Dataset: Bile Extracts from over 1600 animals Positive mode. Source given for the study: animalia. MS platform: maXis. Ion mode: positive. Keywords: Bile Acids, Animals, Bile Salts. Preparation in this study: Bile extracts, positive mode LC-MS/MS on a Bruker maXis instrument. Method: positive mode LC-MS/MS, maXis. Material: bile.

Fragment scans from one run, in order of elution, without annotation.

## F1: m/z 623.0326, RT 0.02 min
204.9765 [33]
245.9395 [35]
269.9397 [38]
287.9473 [50]
289.9438 [87]
291.9412 [54]
311.9481 [32]
329.9583 [45]
331.9548 [113]
351.9622 [77]
352.9461 [32]
353.9592 [45]
371.9701 [33]
393.9695 [246]
395.9703 [44]
413.9733 [127]
415.9716 [147]
455.9867 [188]
457.9802 [63]
475.9921 [197]
477.9901 [362]
478.9852 [52]
540.0073 [1000]
541.0125 [110]
558.0168 [382]
559.0240 [43]
623.0322 [964]

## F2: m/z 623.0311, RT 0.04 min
125.9949 [40]
245.9376 [42]
269.9405 [44]
287.9464 [45]
289.9450 [68]
290.9247 [45]
291.9384 [41]
292.9241 [33]
329.9593 [45]
331.9560 [130]
333.9506 [50]
351.9599 [80]
352.9509 [35]
353.9519 [59]
371.9686 [38]
393.9695 [210]
395.9634 [40]
413.9761 [151]
415.9714 [158]
455.9852 [189]
457.9827 [64]
475.9927 [242]
477.9867 [385]
478.9764 [43]
540.0059 [1000]
541.0120 [148]
558.0169 [328]
559.0196 [46]
623.0313 [936]

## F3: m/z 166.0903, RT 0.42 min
103.0606 [923]
104.0624 [100]
107.0501 [104]
120.0866 [1000]
121.0877 [202]
123.0480 [48]
147.0885 [55]

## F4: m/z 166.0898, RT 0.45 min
95.0552 [39]
103.0614 [995]
104.0654 [58]
119.0717 [37]
119.0939 [30]
120.0469 [51]
120.0855 [1000]
121.0644 [46]
121.0880 [136]
128.0544 [29]

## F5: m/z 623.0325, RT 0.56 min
125.9952 [36]
204.9777 [34]
247.9323 [40]
267.9447 [35]
287.9491 [53]
289.9456 [73]
290.9275 [53]
291.9382 [34]
309.9542 [38]
311.9480 [35]
329.9602 [57]
331.9539 [134]
333.9530 [51]
351.9566 [114]
352.9426 [36]
353.9547 [71]
371.9714 [40]
373.9631 [55]
391.9678 [36]
393.9707 [232]
395.9682 [42]
413.9760 [169]
415.9744 [178]
416.9612 [41]
455.9881 [220]
457.9807 [68]
475.9943 [222]
477.9908 [421]
478.9831 [55]
540.0054 [1000]
541.0079 [121]
558.0182 [379]
559.0164 [50]
602.0258 [38]
623.0324 [914]

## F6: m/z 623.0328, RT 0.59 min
125.9962 [38]
204.9779 [43]
247.9316 [41]
248.9825 [36]
287.9501 [39]
289.9428 [74]
290.9265 [59]
291.9395 [45]
309.9571 [37]
311.9482 [35]
331.9561 [131]
333.9474 [39]
351.9598 [104]
352.9493 [34]
353.9557 [60]
373.9633 [56]
393.9696 [239]
395.9587 [42]
411.9816 [42]
413.9785 [150]
415.9740 [131]
416.9625 [36]
455.9890 [214]
457.9842 [60]
475.9941 [230]
476.9993 [41]
477.9896 [408]
478.9885 [73]
540.0072 [1000]
541.0064 [112]
558.0150 [348]
559.0241 [44]
623.0310 [962]

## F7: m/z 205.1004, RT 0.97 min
115.0581 [136]
116.0666 [67]
117.0669 [89]
118.0697 [648]
119.0682 [50]
120.0741 [46]
130.0686 [106]
132.0426 [56]
132.0835 [242]
142.0710 [210]
143.0756 [558]
143.1456 [49]
144.0493 [69]
144.0837 [401]
145.0619 [47]
146.0019 [59]
146.0628 [1000]
147.0719 [161]
158.0686 [50]
159.0925 [123]
170.0688 [217]
183.0236 [62]
188.0669 [110]
189.0775 [78]

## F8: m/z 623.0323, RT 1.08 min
125.9952 [45]
204.9747 [41]
245.9370 [40]
269.9388 [53]
287.9457 [55]
289.9458 [88]
290.9303 [48]
291.9432 [36]
329.9645 [40]
331.9543 [113]
351.9584 [118]
352.9442 [35]
353.9532 [45]
373.9639 [55]
393.9722 [284]
395.9662 [48]
413.9768 [156]
415.9706 [175]
416.9603 [33]
455.9865 [242]
457.9819 [81]
475.9937 [250]
477.9903 [451]
478.9919 [59]
540.0054 [1000]
541.0110 [137]
558.0180 [336]
559.0188 [47]
623.0309 [994]

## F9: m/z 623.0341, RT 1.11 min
125.9969 [39]
269.9382 [42]
287.9484 [44]
289.9434 [78]
290.9291 [47]
291.9378 [40]
311.9505 [42]
329.9579 [39]
331.9543 [134]
333.9497 [42]
351.9592 [82]
352.9459 [31]
353.9553 [55]
373.9643 [47]
393.9685 [218]
395.9660 [55]
411.9784 [36]
413.9755 [151]
415.9693 [153]
416.9636 [33]
455.9872 [196]
457.9875 [74]
475.9955 [229]
477.9890 [390]
478.9863 [49]
540.0059 [1000]
541.0091 [138]
558.0200 [328]
559.0159 [33]
623.0322 [886]

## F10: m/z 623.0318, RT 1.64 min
125.9973 [50]
269.9387 [52]
274.9352 [34]
287.9473 [50]
289.9442 [67]
290.9279 [56]
291.9396 [37]
309.9513 [38]
311.9452 [37]
329.9581 [46]
331.9547 [131]
333.9518 [35]
351.9616 [78]
352.9445 [45]
353.9548 [50]
373.9704 [45]
393.9708 [251]
395.9633 [40]
411.9796 [38]
413.9761 [173]
414.9664 [36]
415.9724 [143]
416.9577 [34]
455.9854 [201]
457.9841 [74]
475.9934 [215]
477.9894 [377]
478.9862 [52]
540.0067 [1000]
541.0070 [132]
558.0165 [350]
559.0250 [36]
623.0327 [951]

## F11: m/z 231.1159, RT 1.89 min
106.0670 [56]
130.0702 [110]
143.0766 [344]
144.0816 [126]
146.0657 [179]
148.0776 [54]
154.0669 [99]
155.0766 [58]
156.0724 [81]
157.0906 [147]
158.1005 [1000]
159.1085 [114]
167.0710 [71]
168.0852 [310]
169.0867 [150]
172.0739 [67]
188.0733 [129]
213.0734 [61]
214.0921 [72]

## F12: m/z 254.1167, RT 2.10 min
97.0719 [51]
115.0611 [60]
130.0696 [72]
131.0805 [53]
147.0874 [62]
148.1287 [48]
154.0673 [88]
166.0712 [151]
167.0787 [99]
168.0844 [64]
169.0891 [81]
180.0837 [109]
181.1025 [192]
182.0997 [67]
190.0779 [60]
193.0920 [345]
207.1112 [49]
208.1131 [635]
209.0392 [56]
209.1201 [115]
210.1248 [69]
216.0110 [47]
239.0737 [49]
239.1059 [58]
254.1193 [1000]

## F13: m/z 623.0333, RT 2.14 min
125.9968 [35]
204.9782 [36]
269.9371 [45]
287.9458 [39]
289.9457 [98]
290.9285 [56]
291.9386 [39]
311.9488 [40]
329.9584 [35]
331.9539 [111]
333.9529 [61]
349.9634 [34]
351.9583 [94]
353.9529 [37]
373.9644 [45]
393.9709 [259]
395.9618 [38]
413.9757 [125]
415.9688 [129]
455.9887 [200]
457.9891 [71]
475.9917 [228]
477.9900 [360]
478.9814 [45]
540.0052 [1000]
541.0087 [119]
558.0189 [367]
559.0222 [51]
623.0317 [961]

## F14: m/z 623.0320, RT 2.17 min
125.9949 [48]
204.9771 [42]
269.9363 [44]
274.9321 [49]
287.9517 [46]
289.9438 [80]
290.9330 [46]
291.9377 [42]
292.9263 [34]
309.9526 [34]
311.9506 [41]
329.9544 [45]
331.9537 [122]
333.9490 [46]
349.9640 [35]
351.9572 [94]
352.9409 [35]
353.9553 [44]
373.9669 [45]
393.9698 [228]
395.9653 [44]
411.9849 [34]
413.9768 [155]
415.9685 [151]
455.9888 [207]
456.9908 [33]
457.9822 [69]
475.9958 [234]
477.9892 [391]
478.9855 [54]
494.0009 [32]
540.0063 [1000]
541.0101 [143]
558.0176 [368]
559.0223 [36]
623.0333 [929]

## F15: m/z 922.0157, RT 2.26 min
113.0267 [63]
664.5592 [63]
697.7961 [53]
716.9670 [51]
922.0104 [1000]

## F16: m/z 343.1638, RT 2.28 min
111.0747 [51]
115.0601 [90]
142.0737 [279]
148.0756 [46]
160.0835 [495]
171.0967 [461]
172.0968 [116]
200.1015 [70]
217.0968 [1000]
218.0998 [116]
227.1575 [45]
233.0347 [131]
249.1143 [45]
251.0531 [44]
327.0739 [242]
328.0845 [76]

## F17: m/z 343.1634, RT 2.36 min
115.0573 [22]
142.0693 [196]
143.0759 [41]
160.0506 [36]
160.0799 [309]
161.0815 [25]
171.0968 [286]
172.0942 [23]
217.0985 [1000]
218.1024 [136]
327.0818 [46]
343.1597 [34]

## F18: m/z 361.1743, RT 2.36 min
119.0899 [51]
128.0391 [44]
131.0642 [43]
132.0813 [104]
133.0764 [66]
147.0989 [47]
148.0747 [94]
153.0563 [47]
160.0777 [1000]
161.0792 [149]
162.0964 [47]
173.1178 [45]
190.0967 [64]
191.1195 [65]
199.0918 [193]
207.1048 [59]
208.1434 [43]
217.0942 [230]
218.1070 [73]
219.1147 [228]
223.0884 [45]
225.0501 [44]
227.0468 [45]
254.0435 [76]
278.1763 [44]
299.1635 [45]
357.2360 [47]

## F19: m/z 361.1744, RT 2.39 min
105.0607 [51]
117.0621 [46]
121.0882 [47]
138.0925 [50]
147.0843 [71]
148.0858 [60]
160.0801 [1000]
161.0824 [245]
162.0976 [59]
171.0826 [51]
172.0040 [50]
173.0226 [47]
190.0810 [111]
199.0881 [167]
217.0777 [168]
217.1008 [171]
217.1269 [64]
218.0986 [145]
219.1153 [356]
220.0589 [55]
223.0784 [70]
242.0790 [44]
250.0772 [43]
253.0241 [49]
253.0497 [57]
254.0508 [68]
258.0886 [43]
270.1477 [45]

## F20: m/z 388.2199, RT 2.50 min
122.0648 [50]
126.0240 [68]
130.0717 [57]
155.0922 [56]
178.0708 [68]
178.0902 [95]
180.1095 [56]
181.0975 [51]
197.0710 [244]
216.0915 [57]
225.9966 [54]
327.0808 [208]
328.0802 [105]
335.1055 [59]
348.9837 [68]
388.2206 [1000]

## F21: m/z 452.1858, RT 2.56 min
126.0185 [33]
127.0986 [32]
132.0559 [32]
180.1104 [30]
188.0320 [37]
228.0728 [32]
233.1443 [37]
235.1371 [31]
242.0513 [171]
342.0305 [69]
342.1111 [1000]
343.1111 [211]
344.1163 [85]

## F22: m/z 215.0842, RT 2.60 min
115.0578 [304]
117.0587 [43]
128.0594 [35]
142.0696 [550]
143.0714 [46]
155.0476 [41]
159.0717 [41]
160.0787 [391]
161.0869 [121]
167.0597 [59]
168.0753 [38]
169.0484 [34]
169.0797 [199]
170.0682 [160]
185.0658 [113]
187.0929 [47]
197.0361 [93]
197.0752 [1000]
198.0407 [57]
198.0807 [377]
199.0861 [155]
201.1223 [40]
203.1086 [37]
213.1155 [65]
215.0844 [398]

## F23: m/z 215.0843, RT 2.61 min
103.0566 [55]
115.0342 [33]
115.0598 [330]
115.0794 [57]
116.0659 [46]
125.0490 [33]
132.0840 [49]
141.0510 [52]
142.0701 [844]
142.9777 [35]
143.0722 [58]
146.0351 [40]
159.0751 [50]
160.0800 [373]
161.0770 [59]
168.0761 [43]
169.0807 [317]
170.0708 [86]
170.0903 [53]
185.0735 [78]
186.0626 [33]
190.9594 [32]
193.0564 [36]
197.0286 [58]
197.0737 [1000]
198.0812 [627]
199.0706 [55]
202.9908 [33]
215.0872 [145]

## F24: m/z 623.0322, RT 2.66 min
125.9959 [39]
204.9783 [34]
247.9352 [35]
267.9444 [44]
269.9376 [48]
287.9507 [59]
289.9427 [72]
290.9306 [42]
291.9433 [50]
292.9227 [33]
311.9451 [41]
329.9560 [58]
331.9531 [147]
333.9510 [37]
351.9561 [86]
352.9430 [46]
353.9584 [52]
371.9715 [34]
373.9631 [54]
391.9734 [35]
393.9698 [287]
395.9626 [42]
413.9770 [192]
414.9739 [39]
415.9730 [172]
416.9607 [41]
455.9867 [219]
457.9817 [48]
475.9932 [244]
477.9887 [427]
478.9864 [62]
540.0060 [1000]
541.0082 [134]
558.0153 [373]
559.0142 [46]
623.0314 [994]

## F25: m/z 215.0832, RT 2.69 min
115.0361 [35]
115.0598 [277]
116.0610 [21]
130.0738 [34]
140.0579 [23]
141.0503 [25]
141.9311 [21]
142.0710 [487]
143.0694 [59]
144.0796 [29]
159.9178 [27]
160.0783 [305]
161.0825 [53]
168.0757 [23]
169.0792 [345]
170.0800 [24]
172.9830 [22]
187.0911 [36]
197.0726 [1000]
198.0390 [47]
198.0796 [338]
198.1511 [23]
199.0820 [72]
200.0457 [22]
215.0851 [380]

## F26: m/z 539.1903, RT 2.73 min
160.0665 [84]
160.0813 [73]
189.0922 [55]
217.0786 [126]
217.0967 [99]
219.1186 [55]
255.1174 [62]
272.0310 [47]
281.0065 [45]
281.0934 [1000]
282.0937 [237]
283.0861 [74]
327.0658 [41]
329.2038 [45]
339.1402 [42]
353.0900 [46]
353.1274 [42]
367.1306 [46]
402.0504 [43]

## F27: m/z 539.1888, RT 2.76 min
160.0843 [164]
161.0596 [40]
177.1037 [28]
211.0845 [27]
217.0977 [100]
219.1029 [26]
231.1007 [26]
235.1085 [43]
257.1348 [27]
281.0906 [1000]
282.0612 [27]
282.0909 [239]
283.1364 [28]
285.0565 [30]
327.1194 [32]
343.1685 [61]
344.1820 [27]

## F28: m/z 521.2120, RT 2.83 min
111.0899 [109]
130.0703 [714]
131.0711 [75]
141.0233 [35]
144.0839 [181]
152.1106 [47]
171.0975 [138]
173.0505 [39]
173.1089 [521]
174.1178 [50]
178.0402 [35]
185.0925 [34]
198.1190 [128]
199.0758 [47]
200.0977 [37]
201.1021 [375]
202.1161 [75]
219.1188 [81]
227.0837 [160]
238.1277 [289]
256.0981 [43]
256.1405 [147]
281.1651 [165]
299.1730 [205]
300.1895 [35]
301.1837 [33]
309.1117 [125]
309.1581 [1000]
310.1601 [233]
311.1587 [42]
327.1044 [39]
327.1709 [756]
328.1690 [135]
329.1598 [52]
334.1494 [34]
345.1845 [36]

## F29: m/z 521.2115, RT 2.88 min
109.0688 [40]
111.0851 [39]
127.0865 [23]
130.0700 [1000]
131.0751 [105]
144.0410 [22]
144.0838 [168]
145.0892 [34]
152.1107 [48]
160.0828 [27]
171.0945 [109]
173.1122 [507]
174.1169 [87]
180.1041 [56]
184.0994 [29]
198.1172 [71]
199.0887 [71]
200.0971 [24]
201.1026 [378]
202.1090 [37]
219.1098 [36]
227.0844 [81]
238.1239 [104]
256.1357 [169]
257.1412 [22]
281.1590 [134]
282.1606 [32]
283.1819 [25]
299.1775 [107]
309.0751 [29]
309.1585 [967]
310.1637 [181]
327.0944 [45]
327.1689 [578]
328.1720 [200]
329.1651 [36]

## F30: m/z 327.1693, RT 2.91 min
122.0761 [44]
130.0278 [55]
130.0693 [1000]
131.0754 [91]
142.0672 [60]
144.0847 [388]
152.0697 [72]
153.0521 [49]
153.0747 [156]
154.0671 [49]
173.1100 [135]
175.0703 [57]
183.0517 [44]
183.0974 [213]
190.0654 [43]
199.0904 [42]
200.0947 [54]
201.1030 [137]
202.0796 [84]
202.1133 [51]
215.0246 [135]
227.0782 [112]
228.0875 [152]
233.0397 [206]
234.0435 [69]
237.1344 [45]
238.1217 [58]
243.1188 [41]
250.9975 [40]
251.0495 [267]
256.1280 [73]
281.1734 [61]
286.1183 [40]
298.1129 [43]
309.1612 [57]
311.1167 [40]

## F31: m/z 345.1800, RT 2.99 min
121.0654 [47]
130.0699 [495]
131.0718 [61]
144.0853 [113]
145.0688 [34]
145.0894 [32]
148.0787 [219]
160.0790 [63]
162.0952 [190]
171.0953 [26]
173.1119 [71]
174.0947 [64]
189.1087 [29]
190.0897 [242]
191.1196 [107]
201.1048 [104]
217.0985 [67]
219.1152 [1000]
220.1187 [146]
245.0922 [59]
256.1316 [31]
309.1578 [32]
327.1680 [77]

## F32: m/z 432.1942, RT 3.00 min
130.0677 [88]
161.0409 [102]
162.0373 [161]
163.0446 [118]
164.0526 [117]
174.0861 [67]
176.0569 [428]
177.0600 [91]
188.0547 [91]
203.1183 [90]
205.0822 [160]
206.0816 [123]
218.1082 [81]
231.0933 [70]
233.0751 [1000]
234.0836 [159]
235.0946 [216]
248.1191 [71]
251.0830 [445]
259.0850 [130]
261.1083 [271]
276.1151 [317]
277.1042 [217]
293.0768 [73]
294.1295 [359]
295.1246 [95]
305.0984 [620]
306.1030 [173]
307.0706 [63]
307.0919 [68]
322.1225 [932]
323.1225 [190]
324.1179 [100]
343.1472 [189]
386.1704 [83]
387.1958 [63]

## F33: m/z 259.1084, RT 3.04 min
103.0602 [60]
115.0583 [157]
116.0658 [73]
130.0736 [50]
132.0800 [37]
132.9984 [41]
136.0933 [45]
142.0689 [663]
143.0751 [39]
147.0875 [45]
158.0609 [101]
160.0781 [587]
161.0780 [70]
166.0586 [37]
167.0664 [39]
169.0798 [70]
170.0836 [47]
183.0016 [43]
185.1024 [44]
186.1020 [39]
193.0751 [65]
195.0292 [68]
195.0927 [1000]
196.0984 [342]
198.0752 [49]
199.0419 [46]
213.1071 [104]
214.1088 [47]
223.0858 [407]
224.0897 [136]
225.1000 [49]
226.0738 [119]
241.0266 [39]
241.1005 [715]
242.1010 [108]
257.0893 [49]

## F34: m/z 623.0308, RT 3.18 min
204.9715 [32]
245.9396 [37]
267.9423 [31]
269.9374 [56]
274.9323 [34]
287.9495 [45]
289.9420 [65]
290.9282 [66]
291.9394 [44]
309.9525 [34]
311.9485 [33]
329.9618 [37]
331.9572 [105]
333.9456 [49]
349.9693 [46]
351.9590 [70]
352.9472 [32]
353.9526 [47]
367.1605 [49]
373.9644 [49]
391.9748 [35]
393.9707 [262]
395.9677 [33]
411.9786 [31]
413.9771 [143]
415.9693 [160]
455.9867 [198]
457.9869 [79]
475.9923 [230]
477.9870 [369]
478.9894 [40]
540.0062 [1000]
541.0073 [139]
558.0174 [306]
559.0244 [39]
623.0320 [911]

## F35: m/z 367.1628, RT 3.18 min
127.0521 [44]
130.0679 [56]
134.1045 [39]
159.1164 [50]
164.0802 [41]
177.1578 [49]
196.0714 [38]
221.0850 [68]
240.1475 [41]
243.1264 [38]
273.0431 [51]
284.0541 [42]
311.1027 [64]
313.0415 [63]
329.1657 [57]
332.2079 [43]
338.1061 [38]
367.1636 [1000]

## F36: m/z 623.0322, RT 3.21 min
125.9943 [32]
267.9416 [31]
269.9411 [40]
287.9516 [38]
289.9465 [68]
290.9295 [35]
291.9414 [45]
311.9432 [32]
329.9564 [35]
331.9536 [118]
333.9485 [45]
351.9585 [79]
353.9595 [39]
373.9632 [38]
391.9762 [45]
393.9698 [215]
395.9652 [46]
413.9771 [156]
415.9726 [126]
416.9685 [34]
455.9881 [205]
457.9855 [78]
475.9933 [209]
477.9894 [360]
478.9882 [49]
494.0070 [33]
540.0067 [1000]
541.0088 [109]
558.0165 [295]
559.0194 [43]
623.0336 [918]

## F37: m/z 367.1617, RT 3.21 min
100.0712 [53]
114.0569 [48]
121.0672 [111]
121.1096 [75]
131.0862 [51]
159.0957 [57]
179.0536 [64]
183.1016 [51]
231.0947 [51]
236.1100 [55]
252.1108 [48]
299.1246 [48]
367.1602 [1000]

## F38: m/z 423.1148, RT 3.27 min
109.0749 [27]
130.0677 [22]
158.0323 [25]
158.0640 [298]
159.0885 [33]
176.0345 [21]
176.0767 [54]
187.0449 [29]
187.0912 [181]
188.0836 [26]
199.1009 [21]
216.1425 [22]
219.1084 [21]
222.0765 [30]
222.1113 [198]
223.1163 [25]
232.0951 [64]
233.0428 [65]
233.0936 [1000]
234.0308 [22]
234.0985 [116]
235.0966 [40]
256.0223 [51]
267.0427 [83]
267.2108 [21]
313.0497 [443]
314.0515 [43]
315.0448 [59]
344.1346 [26]
377.0937 [30]
404.1808 [24]
423.1207 [64]

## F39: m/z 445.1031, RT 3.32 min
162.0386 [215]
173.0312 [55]
174.0442 [195]
175.0442 [82]
180.0500 [119]
186.0408 [62]
187.0880 [1000]
188.0939 [92]
198.0530 [57]
203.0656 [159]
204.1031 [81]
209.0695 [211]
215.0893 [83]
231.0608 [247]
232.0108 [68]
232.0424 [322]
237.0686 [283]
238.0653 [74]
249.0695 [326]
255.0218 [63]
255.0723 [490]
256.0773 [109]
257.0789 [89]
258.1337 [60]
272.1185 [63]
290.0956 [74]
292.1011 [69]
320.0776 [62]
320.1137 [100]
341.1353 [67]
359.1367 [107]
365.1495 [213]
366.1631 [62]
367.1533 [85]
430.1723 [119]
437.2038 [56]

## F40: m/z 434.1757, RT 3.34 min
142.0725 [50]
146.0676 [32]
160.0832 [37]
168.0999 [22]
171.0948 [1000]
172.0956 [69]
173.1044 [29]
199.0905 [154]
200.0905 [22]
281.1656 [198]
282.1669 [81]
309.1557 [56]
324.1003 [309]
325.1047 [52]
326.1058 [35]
